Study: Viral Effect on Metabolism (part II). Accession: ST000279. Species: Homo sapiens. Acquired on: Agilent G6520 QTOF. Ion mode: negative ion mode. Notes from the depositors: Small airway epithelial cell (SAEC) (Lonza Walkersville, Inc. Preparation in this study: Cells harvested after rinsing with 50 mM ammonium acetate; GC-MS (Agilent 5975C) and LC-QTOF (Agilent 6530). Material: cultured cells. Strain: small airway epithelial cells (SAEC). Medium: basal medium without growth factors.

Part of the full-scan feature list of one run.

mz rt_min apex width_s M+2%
410.966 9.64 2.0e4 71 -
675.041 9.64 8.0e3 74 -
528.880 9.64 6.5e3 62 66
298.049 9.66 1.3e4 77 -
468.925 9.66 1.2e4 65 -
470.921 9.67 1.5e4 65 -
472.919 9.67 8.5e3 63 -
788.961 9.67 6.7e3 69 -
249.038 9.69 1.1e4 74 -
732.999 9.69 6.6e3 72 -
295.050 9.72 3.2e5 77 -
353.008 9.72 4.4e4 75 -
933.125 9.72 9.5e3 77 -
195.811 9.72 5.4e3 70 -
613.088 9.74 3.7e4 76 -
671.046 9.74 1.8e4 74 -
616.087 9.74 6.3e3 76 -
146.983 9.74 5.6e3 74 -
247.041 9.76 2.5e4 74 -
261.059 9.76 9.7e3 75 -
414.962 9.76 8.0e3 70 -
412.963 9.77 2.1e4 71 -
162.839 9.77 7.1e3 63 -
357.007 9.79 7.9e3 68 -
991.084 9.79 6.8e3 75 -
297.047 9.82 1.2e5 77 -
355.005 9.82 3.1e4 75 -
614.090 9.84 7.8e3 77 -
160.842 9.84 7.4e3 60 -
186.045 9.86 9.7e3 45 -
931.128 9.86 8.4e3 77 -
299.049 9.86 7.1e3 73 -
296.052 9.87 3.4e4 77 -
617.083 9.87 7.2e3 77 -
171.027 9.87 6.7e3 78 -
187.042 9.91 3.8e4 48 -
875.167 9.96 1.3e4 78 -
311.023 9.97 5.3e3 79 -
555.129 9.99 6.5e4 80 -
557.126 9.99 2.9e4 80 -
873.169 10.01 1.6e4 78 -
556.132 10.04 1.4e4 80 -
815.211 10.10 3.6e4 81 51
349.104 10.10 8.5e3 84 -
1075.292 10.14 1.3e4 83 62
500.172 10.14 1.2e4 93 -
1133.250 10.14 7.3e3 80 98
319.029 10.14 6.7e3 82 -
497.171 10.15 5.2e5 95 -
317.032 10.15 1.7e4 85 -
577.111 10.20 1.0e4 19 -
499.169 10.27 6.1e4 88 -
760.253 10.27 5.3e3 51 -
1017.333 10.29 5.3e4 28 29
475.189 10.30 2.1e5 36 12
757.252 10.30 9.3e4 52 21
579.171 10.30 1.6e4 20 15
513.144 10.32 1.2e4 37 -
995.351 10.32 1.1e4 25 -
483.100 10.32 6.8e3 28 -
411.056 10.32 6.7e3 33 -
237.091 10.34 3.3e6 79 5
319.094 10.34 1.4e5 28 6
601.155 10.34 7.5e3 21 -
1033.306 10.34 6.0e3 24 41
260.076 10.35 1.3e4 28 -
773.225 10.35 6.4e3 35 31
665.261 10.35 5.4e3 20 -
450.164 10.37 8.1e3 31 -
1039.315 10.37 7.4e3 17 38
136.007 10.37 6.1e3 28 -
401.096 10.39 2.7e4 27 10
779.233 10.39 1.8e4 19 21
261.069 10.39 8.1e3 30 -
235.075 10.39 7.4e3 31 -
405.177 10.40 1.9e4 24 10
341.076 10.42 2.6e4 28 -
863.216 10.42 8.4e3 19 -
519.154 10.44 4.3e4 21 14
541.139 10.44 1.2e4 22 -
648.194 10.44 5.3e3 23 -
259.073 10.45 1.3e5 28 -
603.137 10.45 8.2e3 22 17
381.066 10.45 5.4e3 30 -
449.162 10.47 3.7e4 30 -
388.115 10.47 2.0e4 27 -
423.078 10.47 9.1e3 28 -
427.160 10.49 9.5e3 25 -
337.051 10.49 5.4e3 27 -
625.117 10.50 8.6e3 21 18
299.065 10.52 1.6e4 27 -
257.050 10.54 1.2e4 84 -
365.037 10.55 1.6e4 20 -
689.398 10.55 5.6e3 30 -
227.102 10.59 2.0e4 53 -
405.030 10.59 6.1e3 19 -
305.027 10.59 5.7e3 55 -
145.099 10.60 7.7e4 62 -
150.018 10.65 1.2e4 26 -
185.092 10.65 6.0e3 48 -
181.006 10.67 6.9e3 86 -
146.101 10.69 7.0e3 59 -
167.080 10.69 5.5e3 50 -
128.036 10.70 1.9e5 38 -
328.984 10.70 6.1e3 39 -
210.039 10.72 7.0e3 27 -
340.107 10.75 1.8e4 22 -
246.982 10.77 1.1e4 52 -
141.018 10.79 1.1e5 121 -
289.075 10.85 5.5e3 98 -
188.940 10.87 1.2e4 54 -
142.021 10.92 6.5e3 91 -
176.985 10.95 1.9e4 130 -
223.021 10.99 5.9e3 75 -
204.914 11.34 7.5e3 71 -
59.015 11.35 3.2e4 145 -
265.149 11.45 4.2e4 398 -
156.992 11.70 1.1e4 91 -
135.031 11.99 6.4e3 24 -
293.180 12.05 1.5e4 322 -
266.152 12.10 6.8e3 179 -
253.075 12.22 5.3e3 154 -
154.948 12.30 1.5e4 136 -
285.047 12.30 7.4e3 150 -
249.038 12.32 7.3e3 110 -
515.295 12.42 5.7e3 121 -
195.052 12.44 1.2e4 17 -
357.223 12.44 5.3e3 50 -
511.324 12.50 7.4e3 74 -
172.959 12.54 2.9e4 136 -
247.045 12.55 1.6e4 111 -
217.004 12.59 1.8e4 40 -
487.283 12.60 1.1e4 82 70
248.974 12.62 1.1e4 243 -
461.287 12.65 5.6e3 109 -
514.300 12.67 5.5e3 91 -
333.060 12.69 5.7e3 12 -
249.032 12.72 6.5e3 8 -
188.940 12.72 6.4e3 24 -
459.310 12.74 7.3e3 117 -
220.888 12.74 6.0e3 23 -
204.914 12.75 1.0e4 23 -
138.942 12.75 8.9e3 25 -
253.021 12.77 6.3e3 133 -
247.048 12.79 1.1e4 21 -
416.269 12.80 9.5e3 132 -
122.968 12.85 6.9e3 24 -
433.296 12.89 2.6e4 93 -
390.254 12.89 6.2e3 105 -
233.046 12.90 6.9e3 27 -
249.027 12.90 5.7e3 14 -
154.013 12.97 1.1e4 9 -
132.031 13.02 4.0e4 12 -
301.066 13.07 9.3e3 8 -
223.995 13.07 6.1e3 17 -
544.051 13.10 5.3e3 11 -
128.036 13.12 7.8e4 11 1
168.028 13.12 6.7e4 14 2
331.053 13.12 4.4e4 9 10
353.035 13.12 3.0e4 11 11
184.002 13.12 2.8e4 14 10
375.018 13.12 1.3e4 11 -
359.044 13.12 1.0e4 11 -
369.007 13.12 7.8e3 12 -
102.057 13.12 7.7e3 12 -
390.991 13.12 6.4e3 12 24
146.046 13.14 7.1e5 12 1
315.081 13.14 8.5e4 10 -
337.062 13.14 2.5e4 11 -
831.135 13.15 1.2e4 10 12
847.108 13.15 6.5e3 10 18
540.052 13.17 4.5e4 13 5
662.101 13.17 3.7e4 13 7
208.020 13.19 6.3e3 16 -
562.034 13.20 7.8e3 15 -
160.062 13.29 5.3e3 10 -
487.282 13.37 6.0e3 85 -
459.311 13.39 7.1e3 87 -
249.024 13.47 5.8e3 21 -
188.940 13.64 5.6e3 80 -
204.914 13.74 8.1e3 81 -
138.943 13.89 8.7e3 84 -
275.122 13.90 1.1e4 14 -
122.969 13.90 8.2e3 88 -
416.270 14.00 8.9e3 89 -
274.104 14.00 5.7e3 13 -
249.028 14.15 5.7e3 41 -
581.369 14.20 9.9e3 517 -
253.021 14.25 9.1e3 86 -
346.031 14.67 7.1e3 17 -
350.040 14.69 1.7e4 20 12
366.015 14.69 1.6e4 21 -
228.099 14.70 7.4e3 15 -
679.105 14.70 6.0e3 14 -
306.077 14.72 1.3e6 13 6
328.059 14.72 1.2e5 17 7
635.141 14.72 5.9e4 11 14
344.032 14.72 4.9e4 17 -
272.089 14.72 4.7e4 14 -
651.114 14.72 2.5e4 11 21
143.047 14.72 1.2e4 15 -
128.036 14.72 1.0e4 13 -
254.078 14.72 7.6e3 14 -
695.079 14.72 7.0e3 15 27
657.123 14.74 1.7e4 13 -
673.096 14.74 1.5e4 13 21
288.067 14.74 7.0e3 14 -
248.975 14.94 2.0e4 29 -
172.038 15.00 2.8e4 10 -
249.023 15.00 6.5e3 13 -
345.081 15.02 2.9e4 10 12
367.062 15.02 1.0e4 10 -
338.086 15.19 6.6e3 10 13
473.282 15.20 5.7e3 407 -
447.274 15.27 5.9e3 527 -
329.033 15.29 1.2e4 11 -
188.058 15.39 2.9e4 9 3
210.031 15.39 7.5e3 10 -
174.044 15.44 1.5e4 7 -
161.047 15.49 1.8e4 9 -
147.031 15.52 1.5e4 11 -
613.140 15.52 7.1e3 10 -
238.979 15.54 1.4e4 19 -
130.994 15.54 9.6e3 22 -
71.015 15.59 6.5e3 11 -
133.015 15.60 1.6e5 10 2
115.005 15.60 3.5e4 10 -
112.041 15.67 9.2e3 10 -
188.983 15.69 2.0e4 14 -
229.014 15.72 7.4e3 11 -
353.051 15.72 7.2e3 14 -
171.007 15.74 8.4e3 10 -
606.074 15.80 6.4e4 11 6
628.056 15.80 1.3e4 11 6
265.044 15.82 5.8e4 12 -
289.035 15.82 5.4e3 18 -
644.029 15.82 5.2e3 12 -
259.024 15.84 3.0e4 12 -
96.971 15.85 5.4e3 16 -
565.047 15.92 1.0e5 11 6
587.029 15.92 1.9e4 11 7
603.002 15.94 8.1e3 11 15
322.045 15.94 5.9e3 9 -
425.080 16.02 1.5e4 11 14
346.056 16.17 8.3e4 11 2
368.038 16.17 1.1e4 11 -
323.029 16.17 9.8e3 11 -
165.020 16.30 9.1e5 18 1
353.028 16.30 8.0e3 11 -
121.031 16.32 7.6e5 18 1
77.041 16.32 4.8e4 18 -
187.002 16.32 1.8e4 13 -
202.976 16.32 6.3e3 13 -
611.144 16.87 4.1e4 12 14
633.126 16.87 1.1e4 12 15
305.068 16.89 5.2e3 11 -
362.051 17.05 1.2e4 12 -
982.995 17.27 2.4e4 4 -
996.010 17.27 8.4e3 4 -
1040.039 17.27 6.8e3 4 -
1176.235 17.27 6.4e3 4 -
247.057 17.30 8.1e3 631 -
390.254 17.64 6.9e3 538 -
116.027 17.74 1.1e4 9 -
275.018 17.74 7.1e3 11 -
197.041 17.75 8.4e4 10 -
191.021 17.75 4.9e4 11 -
579.026 18.02 3.5e4 11 7
601.008 18.02 6.9e3 11 -
402.011 18.30 7.7e3 11 -
408.282 18.52 5.4e3 448 -
402.994 18.64 1.4e4 11 -
441.041 18.70 1.4e4 11 -
463.977 18.70 8.0e3 11 12
426.022 18.72 1.4e5 11 3
448.003 18.72 1.9e4 10 5
342.044 19.27 1.7e4 10 -
358.017 19.27 7.8e3 9 12
320.063 19.29 5.4e4 10 3
302.053 19.29 3.0e4 10 4
240.052 19.29 7.2e3 10 -
338.990 19.35 2.8e4 10 -
360.971 19.37 7.0e3 11 -
276.223 19.40 5.9e3 402 -
318.263 19.50 5.9e3 422 -
442.017 19.54 2.0e4 11 6
481.977 19.82 2.1e4 8 5
482.961 19.95 3.4e4 8 4
504.940 19.95 8.5e3 8 -
402.995 19.95 5.9e3 8 -
506.990 20.10 1.8e4 29 -
549.948 20.10 6.0e3 29 12
543.942 20.14 1.2e4 28 -
528.967 20.14 6.0e3 27 -
505.988 20.15 1.4e5 28 -
507.992 20.17 5.2e3 27 -
426.022 20.19 1.7e4 29 -
527.967 20.20 3.1e4 28 -
521.982 21.17 3.1e4 13 5
543.961 21.17 7.8e3 14 9
116.963 21.20 6.8e3 716 -
194.941 22.82 1.3e4 485 -
210.919 23.39 5.8e3 279 -
271.031 23.57 7.6e3 198 -
335.903 23.87 7.2e3 274 -
336.899 24.12 2.6e4 286 -
258.922 24.14 1.5e4 358 -
396.865 24.32 1.1e4 243 -
337.899 24.49 7.3e3 277 -
474.842 24.50 6.0e3 215 -
232.926 24.73 4.1e4 325 -
274.882 25.03 5.2e3 246 -
292.892 25.17 2.2e4 256 -
186.976 25.18 6.6e3 395 -
310.903 25.27 1.1e4 240 -
293.892 25.27 5.4e3 255 -
312.988 25.57 6.7e3 292 -
233.926 25.60 7.4e3 311 -
352.858 25.98 5.4e3 217 -
345.015 26.02 5.2e3 266 -
370.869 26.07 5.2e3 222 -
234.924 26.12 6.3e3 320 -
330.999 26.35 5.5e3 253 -
173.959 26.48 2.1e4 394 -
174.957 26.52 1.6e4 402 -
172.959 26.55 1.9e5 397 -
156.948 26.55 1.1e4 390 -
136.938 26.57 3.2e4 395 -
154.949 26.62 1.2e5 394 -
155.948 26.65 1.3e4 388 -
271.033 26.72 1.2e4 273 -
311.173 26.78 9.6e3 9 14
196.997 26.78 6.9e3 490 -
293.183 26.80 1.2e5 8 6
325.188 26.82 1.2e4 8 -
275.223 26.83 5.3e4 47 -
390.256 26.85 1.2e4 62 -
230.991 26.85 1.2e4 57 -
315.255 26.85 8.1e3 12 -
318.265 26.85 8.1e3 44 -
433.298 26.87 5.8e4 51 -
321.213 26.87 2.5e4 8 9
449.293 26.87 9.4e3 69 -
607.385 26.87 9.1e3 156 -
476.337 26.87 8.1e3 48 -
582.372 26.87 7.7e3 70 -
416.272 26.88 1.1e4 118 -
447.277 26.88 8.6e3 95 -
459.312 26.88 8.4e3 73 -
599.380 26.88 8.1e3 48 -
463.299 26.88 6.3e3 58 -
407.283 26.90 3.2e4 49 10
435.288 26.90 9.1e3 57 -
581.370 26.92 2.0e4 71 -
473.285 26.92 6.5e3 77 -
609.357 26.92 5.9e3 59 -
280.987 26.93 1.7e4 17 -
344.990 26.93 8.0e3 14 -
235.185 26.95 8.0e3 27 -
461.296 26.95 7.1e3 78 -
330.985 26.97 1.9e4 9 -
394.978 26.97 1.4e4 11 -
307.162 26.97 9.9e3 8 -
380.979 27.00 7.1e3 14 -
265.152 27.05 1.1e6 10 5
439.115 27.05 1.2e4 11 19
555.207 27.05 7.4e3 12 -
504.235 27.05 6.7e3 13 -
335.193 27.05 6.1e3 13 -
569.219 27.05 5.1e3 13 -
281.252 27.10 1.3e4 15 -
297.161 27.10 7.8e3 5 -
363.223 27.12 6.1e3 9 -
255.237 27.13 7.6e4 15 -
293.183 27.15 5.6e5 8 6
248.976 27.15 1.0e5 27 -
311.172 27.15 1.7e4 9 -
467.147 27.15 5.9e3 7 -
391.253 27.17 7.3e3 36 -
325.188 27.18 2.3e4 9 11
269.251 27.18 6.1e3 10 -
321.214 27.22 1.4e5 7 6
283.268 27.22 7.5e4 10 3
339.203 27.22 7.4e3 9 -
349.243 27.25 6.4e3 6 -
174.062 27.52 5.8e3 256 -
249.035 28.10 6.1e3 25 -
249.034 28.98 7.1e3 19 -
249.035 29.53 7.1e3 32 -
249.033 29.95 7.9e3 40 -
249.031 30.05 7.5e3 12 -
249.034 30.38 7.9e3 13 -
249.031 30.52 7.8e3 8 -
249.033 30.72 7.7e3 16 -
225.078 30.90 5.5e3 214 -
225.080 31.57 5.4e3 20 -
249.032 31.85 8.7e3 88 -
